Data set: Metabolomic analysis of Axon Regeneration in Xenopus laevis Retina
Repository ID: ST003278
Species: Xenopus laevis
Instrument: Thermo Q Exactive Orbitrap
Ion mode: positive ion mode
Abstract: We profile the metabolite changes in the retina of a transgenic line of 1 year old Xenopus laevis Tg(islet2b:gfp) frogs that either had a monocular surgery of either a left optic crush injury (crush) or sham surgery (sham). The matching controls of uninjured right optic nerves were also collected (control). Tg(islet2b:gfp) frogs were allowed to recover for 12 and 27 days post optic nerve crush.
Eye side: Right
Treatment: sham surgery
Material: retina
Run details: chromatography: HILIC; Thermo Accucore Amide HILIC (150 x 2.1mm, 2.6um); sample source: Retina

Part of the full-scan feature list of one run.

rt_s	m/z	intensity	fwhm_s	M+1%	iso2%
211	100.1122	1.0e7	6	-	-
211	74.0969	5.8e6	6	-	-
215	100.1122	1.6e7	13	6	-
215	123.0789	4.5e6	9	-	-
216	83.0607	9.3e7	16	-	-
216	248.2211	3.6e6	20	15	-
216	141.1382	2.7e6	44	10	-
217	81.0451	1.2e7	4	-	-
217	95.0606	7.4e6	7	-	-
218	301.2839	4.1e6	13	17	-
220	568.3377	7.3e7	5	33	5
221	83.0607	9.1e7	5	-	-
221	522.3536	2.3e7	4	28	4
221	544.3378	6.4e6	5	30	4
221	542.3222	5.2e6	4	33	-
221	570.3536	2.2e6	5	37	4
222	83.0607	1.0e8	4	-	-
222	82.0530	6.3e6	7	5	-
222	496.3379	5.1e6	4	-	-
222	494.3224	2.9e6	4	25	-
222	520.3381	1.8e6	4	28	-
224	526.2910	6.7e7	18	30	5
224	219.1485	6.7e6	8	15	-
224	502.2910	3.9e6	18	27	4
224	500.2754	3.6e6	13	27	4
224	329.3150	3.4e6	12	17	2
227	83.0607	9.6e7	14	-	-
227	81.0451	1.4e7	4	-	-
227	102.1279	9.7e6	3	-	-
227	578.9037	1.9e6	4	-	-
231	284.3301	1.7e7	9	20	2
231	95.0606	9.7e6	9	-	-
231	74.0969	6.5e6	24	-	-
231	279.0923	2.6e6	13	-	-
231	332.3299	1.8e6	13	25	-
231	256.2990	1.4e6	12	17	-
231	304.2988	1.4e6	13	23	-
232	102.1279	2.1e7	6	-	-
232	81.0451	1.5e7	16	4	1
233	137.0454	1.1e7	10	6	-
233	154.0719	1.9e6	12	5	-
233	182.1031	1.8e6	10	9	-
234	102.1278	1.9e7	6	-	-
234	123.0789	4.5e6	9	-	-
235	83.0607	8.7e7	4	-	-
235	100.1122	1.1e7	5	-	-
236	301.2838	3.5e6	3	-	-
236	329.3150	2.4e6	12	18	-
237	83.0607	1.0e8	4	-	-
237	526.2910	5.0e7	12	30	4
237	152.0562	3.4e6	3	-	-
237	502.2910	3.1e6	12	25	5
237	500.2754	3.1e6	12	26	-
240	184.0727	1.4e6	25	5	-
241	568.3378	1.2e8	25	33	6
241	522.3536	3.9e7	26	29	5
241	544.3378	9.1e6	25	31	4
241	542.3222	8.6e6	26	30	-
241	301.2838	4.2e6	9	19	-
241	570.3536	2.5e6	25	41	6
241	83.0599	1.8e6	4	-	-
241	546.3535	1.6e6	24	29	5
244	102.1278	2.3e7	6	8	-
244	81.0451	1.2e7	6	-	-
245	102.1279	2.7e7	4	7	-
246	83.0607	9.0e7	5	-	-
246	74.0969	6.1e6	8	-	-
247	81.0451	1.3e7	7	5	-
247	118.1225	6.5e6	5	-	-
248	95.0606	8.2e6	6	-	-
249	102.1278	2.7e7	6	-	-
251	83.0607	9.6e7	8	-	-
251	74.0969	4.1e6	7	-	-
252	496.3379	2.5e7	28	27	4
252	494.3223	2.3e7	25	24	4
252	520.3380	3.8e6	26	-	-
253	102.1278	2.9e7	17	0	-
253	81.0451	1.3e7	8	-	-
253	95.0606	8.9e6	8	-	-
253	123.0789	4.2e6	14	-	-
254	74.0969	5.5e6	5	-	-
254	210.1328	1.9e6	5	-	-
255	118.1225	5.2e6	6	-	-
257	102.1278	2.7e7	4	-	-
257	81.0451	1.2e7	5	-	-
257	123.0789	4.1e6	13	-	-
259	83.0607	9.9e7	16	-	-
259	202.1794	8.9e6	6	12	-
259	118.1225	7.0e6	12	-	-
259	113.1073	4.2e6	19	-	-
259	626.3907	1.7e6	12	40	6
260	570.2806	7.9e6	17	30	5
262	202.1795	7.5e6	8	-	-
263	422.1923	3.5e6	5	16	-
263	462.2235	3.4e6	5	25	-
263	502.2547	3.4e6	5	27	3
263	542.2860	3.3e6	6	33	5
263	412.2080	3.1e6	5	19	-
263	382.1612	2.3e6	6	17	-
266	95.0606	7.9e6	7	-	-
